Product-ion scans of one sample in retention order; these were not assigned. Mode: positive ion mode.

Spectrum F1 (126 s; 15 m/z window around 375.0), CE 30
51.9407	35
55.9351	20
72.9378	19
81.0341	16
84.9605	13
91.0541	32
105.0337	63
180.8869	14
197.8910	12
208.8822	41
209.9849	15
217.9900	16
224.9278	19
226.8928	100
236.0010	15
236.8775	38
254.8889	83
264.8723	17
268.8621	12
282.8831	17
296.8573	21
298.8219	12
308.8073	14
308.8583	14
314.8667	40
324.8530	15
336.8026	29
350.8517	15
352.8470	75
353.9352	27
354.8123	12
355.8730	15
362.8744	23
369.9289	12
370.8568	12
374.8283	16

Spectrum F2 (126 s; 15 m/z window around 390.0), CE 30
51.9407	56
55.9351	33
71.0859	21
72.0814	22
72.9380	18
84.9602	20
91.0548	16
105.0338	36
149.0233	100
150.9516	24
196.9552	33
208.8825	26
226.8932	56
254.8879	37
258.9023	17
286.8723	19
308.8078	36
309.8105	17
314.8178	25
314.8698	20
326.8188	19
332.8617	15
336.8009	63
337.8076	16
337.8512	16
348.8053	19
352.8440	20
357.8305	26
358.8370	15
363.7895	24
366.8369	18
370.7906	21
374.8337	63
381.8000	21
383.8094	21
384.8249	40

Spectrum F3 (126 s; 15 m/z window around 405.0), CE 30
51.9407	6
91.0546	3
105.0337	3
134.0599	11
136.0755	18
140.0704	16
150.9515	3
152.0705	42
153.0741	4
176.1064	6
177.1018	11
195.1128	5
196.9566	4
208.8833	7
221.0918	4
226.8935	11
239.1024	14
254.8881	5
264.8724	4
282.8827	5
308.8085	5
309.1593	24
310.1621	5
314.8187	4
318.7917	4
324.8766	3
326.8171	4
327.1694	18
336.8025	8
342.8873	4
352.8465	5
354.8158	3
397.9232	3
401.1702	100
402.1734	24
403.1740	4

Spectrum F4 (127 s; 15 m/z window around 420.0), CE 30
51.9407	40
55.9352	21
57.0706	46
70.0656	9
70.6997	8
71.0862	85
79.0220	10
84.9123	8
84.9602	19
85.1014	54
88.1120	8
91.0544	10
91.3783	9
91.7546	15
105.0338	30
115.5129	8
127.1484	21
134.0595	11
149.0231	100
152.0696	14
163.1157	11
208.8831	10
226.8935	15
263.1080	11
271.2642	10
286.8713	12
314.8671	16
336.8035	12
352.8464	27
362.7997	13
384.8350	13
386.7913	14
388.7844	10
411.8013	13
413.2663	14
415.1859	14

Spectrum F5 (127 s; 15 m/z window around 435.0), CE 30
51.9407	52
55.9352	21
70.0658	15
71.0864	12
73.2248	12
75.1851	9
85.7667	11
86.4410	11
90.9380	11
98.9840	13
105.0337	30
115.0528	11
134.0600	22
136.0756	45
139.9274	15
152.0708	87
155.4331	11
177.0908	43
219.8758	14
221.0922	17
226.8938	18
229.0499	13
233.6688	12
239.1022	30
262.0655	14
286.8196	14
308.8073	26
336.8022	33
372.8724	15
381.8011	19
384.8334	17
401.1703	100
402.1729	24
433.1958	62
434.1977	19

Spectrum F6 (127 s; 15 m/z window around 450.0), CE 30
51.9407	18
55.9351	13
84.9601	7
98.0603	9
105.0337	11
122.0597	7
149.0233	24
154.0497	10
208.8833	7
226.8929	12
245.1511	7
254.8894	8
267.0670	9
287.8295	12
308.8064	13
314.8165	14
314.8690	11
318.7907	8
336.8033	25
339.0873	8
354.8137	7
362.7981	18
368.7842	9
386.7517	8
386.7991	27
410.1247	12
414.7940	12
418.7840	13
422.7855	8
424.7745	57
425.7748	8
428.1338	100
429.1378	39
444.7951	8
445.1604	82
446.1616	25

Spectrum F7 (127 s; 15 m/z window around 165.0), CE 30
55.9351	13
56.9429	32
61.0113	24
72.0814	14
72.9377	57
84.9602	100
88.9529	7
88.9689	7
90.9481	72
97.0079	8
102.9481	9
102.9705	26
104.9635	44
105.9350	9
108.9584	27
116.9659	12
118.9426	9
120.9807	13
122.9739	36
123.9453	15
130.9811	17
132.9583	46
134.9562	8
134.9732	14
136.9529	16
141.0155	9
144.9972	8
148.9895	10
150.9506	10
150.9684	41
152.9662	7
155.0303	10
157.0105	58
158.9534	9
158.9900	21
159.0133	17

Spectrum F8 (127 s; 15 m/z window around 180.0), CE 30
51.9407	4
55.9351	5
56.9429	8
61.0113	28
70.9584	4
71.9298	6
72.9377	24
79.0217	41
84.9601	6
89.9402	11
90.9481	24
102.9483	5
105.0337	8
107.9506	8
108.9584	6
118.9248	3
118.9427	6
120.9405	6
125.9610	11
132.9590	11
134.9559	65
136.9525	10
138.9507	4
148.9555	6
150.9509	100
151.9525	4
152.9664	64
154.9619	3
158.9897	4
159.0136	4
163.9766	4
168.9614	51
171.0258	4
173.0054	14
174.9848	4
178.9457	4

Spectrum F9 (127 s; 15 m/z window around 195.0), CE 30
51.9407	29
55.9351	34
56.9430	18
61.0114	34
72.9377	65
74.0970	18
79.0219	21
84.9602	42
89.0602	27
90.9482	61
102.9482	16
108.9583	18
132.9583	35
134.9560	63
134.9729	17
135.0440	25
136.9525	24
150.9510	100
150.9685	19
152.9665	71
157.0107	39
166.9953	29
168.9613	62
168.9745	41
173.0052	35
174.9847	32
177.9559	25
178.9457	24
180.8871	17
184.9695	48
185.0058	47
186.9349	27
187.0216	29
189.0004	42
194.1172	45
194.9905	23

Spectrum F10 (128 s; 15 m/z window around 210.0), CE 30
51.9408	17
55.9351	16
61.0114	22
72.9377	31
84.9601	8
90.9481	35
99.0443	16
105.0337	9
108.9585	10
132.9584	13
134.9562	22
134.9729	9
136.9529	9
141.0004	8
150.9509	33
152.9664	17
157.0106	27
168.9374	10
168.9611	18
173.0053	8
173.0958	22
174.9848	8
178.9457	14
178.9997	16
180.9377	9
180.9611	9
186.9480	22
189.0000	11
194.9422	15
196.9322	100
196.9560	16
202.9635	24
203.0160	25
206.9160	9
208.8832	11
209.1283	35

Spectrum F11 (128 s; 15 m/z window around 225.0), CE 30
51.9408	5
55.9352	3
61.0114	6
72.9377	6
84.9602	34
90.9482	5
93.0702	5
95.0495	3
102.9705	8
105.0338	3
120.9808	3
121.0649	4
141.0003	4
145.0647	5
159.0130	3
162.0911	12
164.9155	3
165.0546	5
174.8998	4
178.9707	3
180.8884	4
186.9482	6
192.9105	20
192.9620	5
196.9323	31
206.9161	3
208.8829	8
210.9210	16
214.9438	6
218.8685	4
220.9054	3
222.0942	13
222.9317	5
222.9602	4
224.1278	11
224.9270	100

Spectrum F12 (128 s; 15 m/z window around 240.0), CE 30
55.9351	3
72.9377	4
90.9481	3
180.8878	12
196.9321	3
197.8904	7
198.8984	4
206.8874	3
208.8827	27
215.9012	9
224.8978	13
224.9267	13
225.8996	2
226.8933	100
236.8775	8
238.9425	2

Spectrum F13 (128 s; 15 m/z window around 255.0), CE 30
51.9407	42
55.9352	25
72.9377	39
84.9601	25
90.9481	39
134.9560	44
150.9509	58
152.9664	42
168.9615	27
178.9457	69
180.8877	20
196.0547	21
196.9325	25
196.9565	100
197.8906	18
198.8542	12
208.8825	28
209.8880	19
215.9014	27
218.8681	35
219.8738	16
220.8866	14
224.8989	16
224.9272	78
226.8939	48
227.8943	39
228.8939	12
236.8781	18
238.9425	34
240.9389	29
244.8596	21
244.8882	13
246.9042	12
248.9673	14
253.8804	31
254.8881	14

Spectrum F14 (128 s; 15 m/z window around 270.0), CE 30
51.9408	16
55.9351	11
72.9377	10
84.9602	4
90.9482	7
105.0339	6
180.8878	20
182.0970	6
196.9329	4
197.8905	18
198.8539	4
198.8989	5
206.8873	6
208.8827	39
209.8893	5
213.8858	10
215.9013	14
218.8678	19
219.8748	18
220.8825	4
224.8982	13
224.9267	11
225.8842	8
226.8933	100
227.8943	7
236.8777	24
244.8596	4
246.9014	10
252.8936	5
253.8812	6
254.8878	33
262.8780	5
264.8727	27
264.9128	18
268.9341	7
269.8753	8

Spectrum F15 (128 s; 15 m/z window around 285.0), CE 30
51.9407	7
55.9352	5
61.0113	3
72.9378	5
89.0602	3
95.0494	5
105.0337	100
106.0370	7
133.0858	3
180.8878	9
196.9323	4
197.8905	5
208.8828	18
215.9012	6
218.8679	11
219.8756	8
224.9268	17
225.8861	4
226.8933	40
227.8946	3
230.9194	3
236.8775	8
253.8798	8
254.8883	17
258.9156	5
264.8725	17
269.8749	3
274.9097	25
276.8734	4
276.9057	3
279.9905	3
281.9124	3
282.8828	17
283.2641	4
284.8942	8
284.9306	9

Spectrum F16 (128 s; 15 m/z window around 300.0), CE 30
51.9407	37
55.9352	16
61.0114	13
72.9378	19
84.9602	16
90.9482	11
105.0337	13
132.9586	11
150.9513	14
168.9621	11
180.8876	17
196.9565	13
197.8910	12
208.8831	41
213.8865	19
215.9012	22
218.8680	39
219.8750	26
224.8986	11
224.9274	50
225.8833	19
226.8935	100
236.8776	30
254.8883	55
258.8648	17
258.9149	16
264.8729	34
264.9130	12
268.9059	27
274.9105	35
276.8756	21
281.9120	15
282.8820	35
284.8939	16
284.9305	24
288.9254	12

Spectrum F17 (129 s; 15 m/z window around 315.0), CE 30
51.9407	31
55.9352	16
61.0114	19
72.9378	20
84.9601	25
90.9482	15
91.0579	13
93.0372	19
105.0337	26
134.9558	24
150.9510	42
152.9666	24
178.9460	33
180.8880	17
196.9567	55
208.8828	45
224.8987	15
224.9265	19
226.8933	100
236.8775	32
248.9010	13
254.8880	43
262.8768	13
264.8722	34
266.9110	14
274.9090	28
276.8753	13
282.8832	27
287.8310	23
298.8232	19
301.8102	17
302.8178	34
302.9019	29
308.8076	60
314.8181	51
314.8554	24

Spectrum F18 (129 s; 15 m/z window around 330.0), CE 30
51.9407	14
61.0114	12
72.9376	13
79.0217	10
90.9482	16
93.0368	14
134.9560	38
150.9510	58
152.9664	30
168.9615	25
178.9458	49
196.9325	18
196.9566	60
208.8827	25
224.9274	31
226.8934	61
236.8776	16
254.8877	21
258.8792	15
264.8725	65
268.8600	11
270.8782	11
282.8830	61
286.8727	37
296.8563	37
297.8160	12
301.8456	10
302.9172	7
304.8810	8
306.8668	9
308.8561	25
312.8695	12
314.8672	100
324.8793	8
326.8688	7
328.9010	12

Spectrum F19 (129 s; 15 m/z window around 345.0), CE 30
51.9408	28
55.9352	12
59.0321	9
61.0112	19
69.0705	12
72.9379	10
73.0474	12
75.0267	22
77.0423	49
79.0216	21
84.9602	13
91.0578	63
93.0370	72
95.0162	10
97.1016	9
105.0734	20
136.0618	18
178.9715	10
196.9560	11
224.9266	21
226.8936	31
254.8887	11
268.9113	12
281.9113	12
282.8830	10
297.8156	11
302.9175	9
308.8073	9
312.9018	19
321.9659	18
324.8804	11
329.3227	100
330.3249	20
330.9124	31
336.8047	15
343.3394	11

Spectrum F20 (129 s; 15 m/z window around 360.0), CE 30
51.9408	25
55.9352	25
72.9377	18
139.0392	22
155.0159	31
180.8880	21
197.8905	19
208.8828	34
215.9016	29
219.8757	17
226.8935	89
236.8768	32
254.8881	55
264.8725	22
268.9048	16
282.8843	22
285.8154	29
287.8301	45
296.8572	18
297.8156	21
298.8224	24
301.8106	16
302.8179	23
308.8065	62
308.8567	16
314.8171	39
314.8675	39
318.7914	30
326.8184	52
330.8134	19
336.8028	100
349.0741	23
350.8170	22
352.8490	62
354.8130	23
360.0378	18

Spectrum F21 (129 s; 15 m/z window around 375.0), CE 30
51.9407	44
55.9351	24
71.0860	12
72.9378	15
81.0338	12
84.9602	16
90.9483	19
105.0338	26
180.8888	19
196.9328	13
197.8909	13
208.8831	41
224.8979	18
226.8932	100
236.8781	29
254.8878	81
264.8731	31
268.9063	14
282.8830	34
296.8571	22
308.8069	23
313.8582	17
314.8192	20
314.8659	42
318.7923	17
321.9667	22
324.8524	17
326.8176	19
336.8030	50
348.8472	12
352.8473	81
353.9381	11
355.8717	19
362.8712	30
368.8939	15
374.8258	17

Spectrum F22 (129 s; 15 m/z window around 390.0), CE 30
51.9406	56
55.9352	24
69.0705	18
71.0864	23
72.9376	22
84.9599	29
105.0337	27
149.0235	100
167.0335	17
178.9459	17
196.9558	36
208.8830	45
224.9268	23
226.8933	90
254.8888	51
258.9008	28
264.8724	36
282.8831	51
297.8145	17
298.8228	19
308.8090	28
309.8130	18
314.8185	18
318.7903	29
321.9651	16
322.8242	17
326.8166	21
330.8413	24
332.8572	18
336.8021	75
357.8300	22
358.8382	41
373.8219	27
374.8336	57
381.7992	28
384.8491	21

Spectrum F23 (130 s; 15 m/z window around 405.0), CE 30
134.0599	13
136.0756	19
137.0789	2
140.0704	16
152.0704	49
153.0744	4
175.0865	2
176.1068	6
177.1016	10
195.1125	5
221.0926	5
226.8932	2
239.1025	12
277.1321	3
309.1591	24
310.1626	6
327.1700	17
328.1729	4
336.8027	2
401.1701	100
402.1736	24
403.1745	4

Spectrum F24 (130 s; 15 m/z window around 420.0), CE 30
51.9406	26
55.9351	8
57.0707	44
69.0708	9
70.0659	9
71.0862	82
84.0811	8
84.9602	18
85.1016	60
86.0968	10
127.1482	21
136.0758	20
149.0233	100
152.0702	22
226.8938	21
254.8889	12
264.8737	11
308.8072	9
314.8663	16
317.8251	9
319.8011	9
321.9671	33
322.9694	8
326.8166	11
336.8009	20
346.8546	11
348.8096	9
352.8460	17
359.9475	13
377.9575	13
384.8327	12
406.1799	10
412.7825	12
415.1857	20
419.1796	19
419.2363	11

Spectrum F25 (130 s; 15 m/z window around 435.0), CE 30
51.9408	28
53.4595	8
55.9351	10
69.0707	9
71.0498	16
71.0863	8
79.0217	9
86.0969	8
86.4485	8
90.9768	8
105.0342	11
134.0604	20
136.0756	37
140.0706	14
141.2336	8
145.0649	15
152.0706	100
153.0740	14
177.0889	44
177.1033	25
195.1129	13
208.8838	9
221.0920	13
226.8936	14
239.1021	50
309.1588	14
314.8164	14
336.8031	32
381.8007	17
401.1700	90
402.1745	24
414.7831	14
415.1857	15
431.8710	9
433.1959	80
434.2003	24

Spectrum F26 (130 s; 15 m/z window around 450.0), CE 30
51.9407	15
58.0659	8
69.0707	6
79.0217	6
84.0813	7
98.0604	17
126.0548	10
130.8398	6
139.5641	5
149.0237	18
154.0499	13
201.0545	6
202.0577	6
226.8934	10
239.2650	6
271.0611	6
308.2692	5
308.8083	10
314.8175	9
321.0758	9
326.8173	7
336.8025	19
339.0824	6
362.7982	11
374.7989	7
386.7965	12
394.5240	6
410.1244	10
414.7894	10
418.7840	11
424.7769	37
428.1337	100
429.1365	30
444.8078	7
445.1606	63
446.1636	22

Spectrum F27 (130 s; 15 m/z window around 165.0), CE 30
55.9351	14
56.9429	35
61.0113	23
72.0813	15
72.9377	57
79.0217	7
84.9601	100
90.9481	75
97.0078	8
102.9482	9
102.9705	28
104.9635	46
105.9349	8
108.9584	27
116.9659	11
118.9427	10
120.9807	13
122.9739	39
123.9452	15
125.9609	7
130.9807	17
132.9582	47
134.9565	8
134.9732	13
136.9529	16
141.0154	10
144.9972	7
148.9892	10
150.9507	10
150.9685	42
152.9664	8
155.0302	12
157.0105	57
158.9535	9
158.9899	22
159.0133	16

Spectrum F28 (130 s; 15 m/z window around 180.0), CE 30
51.9407	4
55.9351	6
56.9429	11
61.0113	27
70.9584	3
71.9298	6
72.9377	26
79.0217	42
84.9600	6
89.9402	11
90.9480	25
102.9483	4
105.0337	4
107.9505	9
108.9583	6
118.9426	6
120.9405	7
125.9609	10
132.9591	10
134.9559	65
136.9524	11
138.9508	4
148.9554	5
150.9508	100
151.9516	4
152.9664	62
158.9899	6
159.0127	4
163.9767	5
168.9613	48
169.9325	3
171.0260	3
173.0053	16
174.9849	5
177.9559	4
178.9453	4

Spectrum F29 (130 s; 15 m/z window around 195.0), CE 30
51.9407	37
55.9351	45
56.9429	33
61.0114	40
69.0706	21
70.9585	22
72.9377	95
74.0970	28
79.0218	21
84.9601	49
89.0602	32
90.9480	88
108.9583	21
132.9584	42
134.9561	69
135.0439	38
136.9527	30
150.9510	100
150.9686	24
152.9662	72
157.0104	43
163.9773	24
166.9949	36
168.9612	50
168.9746	36
173.0052	47
174.9839	36
177.9561	30
178.9457	35
184.9693	52
185.0055	58
186.9348	28
187.0213	45
189.0002	39
194.1175	49
194.9906	23

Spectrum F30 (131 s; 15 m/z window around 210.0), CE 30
51.9407	20
55.9351	18
61.0114	23
69.0705	10
72.9377	44
84.9602	19
90.9481	42
99.0443	17
108.9585	11
121.0285	35
132.9583	11
134.9560	28
134.9735	15
136.9529	10
141.0004	10
145.1011	10
150.9509	40
152.9665	23
157.0106	32
168.9611	21
173.0055	10
173.0958	36
178.9461	16
178.9995	18
180.9610	9
186.9479	20
186.9684	10
189.0004	12
194.9425	15
196.9321	100
196.9561	17
201.0337	15
202.9633	27
203.0162	26
208.8830	10
209.1281	40

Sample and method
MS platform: Thermo Q Exactive Orbitrap
Study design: Affinity purification of His-tagged E. coli essential enzymes and transcription factors overexpressed in E. coli, followed by LC-MS of co-purified endogenous small molecule ligands. Each bait protein was pulled down from cells grown in terrific broth, with standard mixes run for compound identification.
Method: positive ion mode, C18 reversed phase
Run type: standard
Material: small molecule standard mixes
This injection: sample source: standards (STD); pulldowngroup: standards
Data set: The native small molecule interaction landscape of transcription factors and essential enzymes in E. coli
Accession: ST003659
